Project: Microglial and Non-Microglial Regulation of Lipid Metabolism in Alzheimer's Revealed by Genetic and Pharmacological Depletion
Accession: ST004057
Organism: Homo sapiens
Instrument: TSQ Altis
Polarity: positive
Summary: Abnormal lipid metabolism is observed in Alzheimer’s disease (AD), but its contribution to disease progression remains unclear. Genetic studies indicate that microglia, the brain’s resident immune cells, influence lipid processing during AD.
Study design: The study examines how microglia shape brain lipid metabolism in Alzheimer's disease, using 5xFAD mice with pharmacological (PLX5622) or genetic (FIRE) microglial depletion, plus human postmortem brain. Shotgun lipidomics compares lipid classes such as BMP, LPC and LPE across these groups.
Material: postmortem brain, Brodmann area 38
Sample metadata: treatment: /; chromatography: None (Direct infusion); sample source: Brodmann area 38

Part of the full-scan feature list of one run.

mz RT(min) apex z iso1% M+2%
973.5 5.86 1.6e5 - - -
875.9 5.88 2.3e5 - - -
921.3 5.88 2.1e5 - - -
974.8 5.88 2.1e5 - - -
991.2 5.88 1.7e5 - - -
864.2 5.88 1.5e5 - - -
951.3 5.88 1.4e5 - - -
884.1 5.89 2.2e5 1 89 -
698.0 5.89 2.2e5 - - -
892.1 5.89 2.1e5 - - -
935.7 5.89 2.0e5 1 85 -
908.2 5.89 2.0e5 - - -
862.0 5.89 1.9e5 - - -
976.5 5.91 2.3e5 1 91 -
870.9 5.91 2.2e5 - - -
823.1 5.91 2.1e5 - - -
894.4 5.91 2.1e5 - - -
869.5 5.92 2.2e5 - - -
992.5 5.92 2.0e5 - - -
991.6 5.92 1.9e5 - - -
882.7 5.93 2.3e5 - - -
888.6 5.93 2.1e5 - - -
889.7 5.93 2.0e5 - - -
628.7 5.95 2.3e5 - - -
624.9 5.95 2.3e5 - - -
896.3 5.95 2.3e5 - - -
986.4 5.95 2.3e5 - - -
856.9 5.95 2.0e5 - - -
873.5 5.95 2.0e5 - - -
975.7 5.95 1.7e5 1 86 -
749.8 5.96 2.4e5 - - -
665.7 5.96 2.4e5 - - -
918.1 5.96 2.3e5 - - -
960.3 5.96 2.2e5 - - -
862.6 5.96 2.1e5 - - -
906.3 5.96 2.0e5 - - -
880.2 5.96 2.0e5 - - -
881.8 5.97 1.8e5 - - -
888.4 5.97 1.8e5 - - -
874.0 5.99 2.1e5 - - -
619.3 5.99 1.9e5 - - -
610.0 6.00 2.4e5 - - -
974.0 6.00 2.2e5 - - -
956.0 6.00 2.0e5 - - -
919.5 6.00 1.9e5 - - -
925.1 6.00 1.6e5 - - -
901.1 6.01 2.0e5 - - -
941.2 6.01 2.0e5 - - -
894.1 6.01 1.3e5 - - -
944.2 6.04 2.4e5 - - -
727.5 6.04 2.3e5 - - -
628.0 6.04 2.2e5 - - -
883.0 6.04 2.1e5 - - -
934.1 6.04 1.8e5 - - -
967.1 6.04 1.8e5 - - -
972.3 6.04 1.7e5 - - -
952.2 6.05 2.1e5 - - -
891.0 6.05 1.8e5 - - -
836.2 6.05 1.6e5 - - -
886.9 6.07 2.3e5 1 82 -
650.7 6.07 1.9e5 - - -
859.9 6.08 2.3e5 - - -
867.1 6.08 1.8e5 - - -
842.9 6.09 2.3e5 - - -
995.7 6.09 1.9e5 - - -
885.4 6.09 1.8e5 - - -
645.9 6.11 1.9e5 - - -
980.6 6.12 2.0e5 - - -
872.1 6.12 1.9e5 - - -
827.2 6.12 1.7e5 - - -
648.6 6.13 2.3e5 - - -
889.7 6.13 1.9e5 - - -
988.1 6.13 1.6e5 - - -
888.0 6.13 1.6e5 - - -
941.3 6.15 2.1e5 - - -
989.0 6.15 2.0e5 - - -
970.7 6.15 2.0e5 - - -
940.4 6.15 1.8e5 - - -
745.9 6.15 1.8e5 - - -
919.9 6.16 1.9e5 - - -
972.7 6.17 2.1e5 - - -
951.3 6.17 2.0e5 - - -
894.6 6.17 1.8e5 - - -
990.0 6.19 1.9e5 - - -
875.1 6.19 1.7e5 - - -
909.0 6.19 1.7e5 - - -
937.9 6.20 2.1e5 - - -
968.9 6.20 2.0e5 - - -
858.0 6.20 1.9e5 - - -
887.5 6.20 1.6e5 - - -
864.2 6.20 1.5e5 - - -
916.8 6.21 2.4e5 - - -
891.7 6.21 2.2e5 - - -
991.3 6.21 2.1e5 - - -
965.3 6.21 2.0e5 - - -
925.7 6.21 2.0e5 - - -
958.7 6.23 2.3e5 1 97 -
985.7 6.23 2.3e5 - - -
927.3 6.23 2.3e5 - - -
628.2 6.23 2.0e5 - - -
984.4 6.23 1.8e5 - - -
668.0 6.23 1.8e5 - - -
939.9 6.23 1.2e5 - - -
899.4 6.24 2.4e5 - - -
601.8 6.27 2.4e5 - - -
886.4 6.27 2.2e5 - - -
980.2 6.27 2.2e5 - - -
973.5 6.27 1.8e5 - - -
956.2 6.27 1.8e5 - - -
954.1 6.27 1.7e5 - - -
934.9 6.28 2.3e5 - - -
653.1 6.29 2.2e5 - - -
920.2 6.29 1.9e5 - - -
966.4 6.31 2.4e5 - - -
873.6 6.31 2.3e5 - - -
911.5 6.31 2.3e5 - - -
643.8 6.31 2.3e5 - - -
865.9 6.31 1.9e5 - - -
843.9 6.31 1.8e5 - - -
648.2 6.32 2.2e5 - - -
888.9 6.32 2.2e5 - - -
852.2 6.32 2.2e5 - - -
988.5 6.32 1.9e5 - - -
923.8 6.32 1.8e5 - - -
876.8 6.33 2.4e5 - - -
895.0 6.33 1.8e5 - - -
856.1 6.33 1.4e5 - - -
863.4 6.35 2.3e5 - - -
971.7 6.35 2.1e5 - - -
827.0 6.35 2.1e5 - - -
838.3 6.35 2.1e5 - - -
918.4 6.35 2.1e5 - - -
904.2 6.36 2.2e5 - - -
981.7 6.36 1.8e5 - - -
885.5 6.36 1.8e5 - - -
989.6 6.36 1.7e5 - - -
954.0 6.36 1.7e5 - - -
909.9 6.36 1.4e5 - - -
900.0 6.37 2.1e5 - - -
839.3 6.37 2.0e5 - - -
982.7 6.37 1.9e5 1 91 -
990.6 6.39 2.1e5 - - -
959.1 6.39 1.8e5 - - -
980.9 6.39 1.8e5 - - -
908.2 6.40 2.2e5 - - -
992.7 6.40 2.1e5 - - -
732.2 6.40 1.8e5 - - -
873.1 6.40 1.7e5 - - -
856.6 6.41 2.4e5 - - -
628.6 6.41 2.0e5 - - -
967.0 6.41 2.0e5 - - -
943.4 6.43 2.4e5 - - -
912.4 6.43 2.1e5 - - -
773.1 6.43 1.9e5 - - -
979.3 6.43 1.8e5 - - -
924.2 6.43 1.4e5 - - -
874.8 6.44 2.1e5 - - -
986.0 6.44 2.0e5 - - -
906.4 6.44 1.8e5 - - -
967.7 6.45 2.2e5 - - -
991.2 6.45 1.8e5 - - -
901.2 6.45 1.7e5 - - -
970.0 6.45 1.6e5 - - -
969.2 6.45 1.6e5 - - -
857.1 6.47 2.2e5 - - -
972.5 6.47 2.0e5 - - -
976.6 6.47 2.0e5 - - -
922.8 6.47 2.0e5 - - -
875.2 6.47 1.9e5 - - -
896.3 6.48 1.9e5 - - -
987.9 6.48 1.6e5 - - -
899.3 6.49 2.1e5 - - -
881.2 6.49 2.0e5 - - -
999.4 6.49 1.9e5 - - -
940.2 6.49 1.8e5 - - -
895.7 6.51 2.2e5 - - -
955.9 6.51 1.8e5 - - -
934.0 6.52 2.3e5 - - -
894.2 6.52 2.1e5 - - -
905.3 6.52 2.0e5 - - -
969.6 6.53 2.4e5 - - -
954.8 6.53 1.7e5 - - -
927.1 6.53 1.6e5 - - -
872.3 6.55 2.0e5 - - -
993.3 6.55 1.7e5 - - -
918.7 6.56 2.2e5 - - -
964.7 6.56 2.0e5 - - -
879.0 6.57 2.2e5 - - -
935.4 6.57 2.2e5 - - -
940.1 6.57 2.1e5 - - -
939.3 6.57 2.1e5 - - -
979.0 6.57 2.0e5 - - -
968.4 6.57 1.9e5 - - -
977.2 6.57 1.8e5 - - -
853.2 6.59 2.3e5 - - -
882.3 6.59 1.6e5 - - -
893.6 6.60 2.2e5 - - -
933.5 6.60 2.0e5 - - -
745.0 6.61 2.2e5 - - -
897.9 6.61 1.9e5 - - -
844.1 6.61 1.8e5 - - -
998.6 6.63 2.1e5 - - -
658.1 6.63 1.6e5 - - -
703.2 6.64 2.2e5 - - -
618.9 6.67 2.4e5 - - -
858.1 6.67 2.3e5 - - -
886.2 6.67 2.0e5 - - -
896.2 6.67 1.9e5 - - -
977.7 6.67 1.8e5 - - -
731.9 6.67 1.8e5 - - -
920.4 6.67 1.7e5 - - -
685.7 6.68 2.4e5 - - -
897.1 6.68 2.3e5 - - -
611.4 6.68 2.2e5 - - -
665.9 6.68 2.2e5 - - -
975.1 6.68 1.8e5 - - -
935.7 6.68 1.7e5 - - -
654.0 6.71 2.1e5 - - -
967.1 6.72 2.4e5 - - -
996.2 6.73 1.9e5 - - -
609.7 6.75 2.3e5 - - -
980.4 6.75 2.1e5 - - -
993.7 6.75 1.9e5 - - -
989.7 6.75 1.5e5 - - -
971.3 6.75 1.4e5 - - -
908.1 6.76 2.0e5 - - -
715.8 6.77 2.4e5 - - -
727.9 6.77 2.2e5 - - -
810.0 6.77 2.1e5 - - -
943.1 6.77 1.9e5 - - -
961.1 6.77 1.8e5 - - -
984.9 6.79 1.9e5 - - -
913.2 6.79 1.6e5 - - -
896.6 6.80 2.3e5 - - -
983.3 6.80 2.0e5 - - -
938.2 6.80 1.4e5 - - -
828.1 6.81 2.3e5 - - -
920.2 6.81 1.8e5 - - -
988.3 6.83 1.6e5 - - -
955.2 6.83 1.6e5 - - -
874.0 6.84 2.3e5 - - -
879.4 6.84 2.2e5 - - -
958.0 6.84 2.1e5 - - -
894.9 6.84 1.7e5 - - -
610.1 6.85 2.3e5 - - -
726.3 6.85 2.0e5 - - -
993.1 6.87 2.0e5 - - -
935.2 6.87 1.9e5 - - -
990.3 6.88 1.8e5 - - -
992.5 6.89 1.1e5 - - -
896.2 6.91 1.5e5 - - -
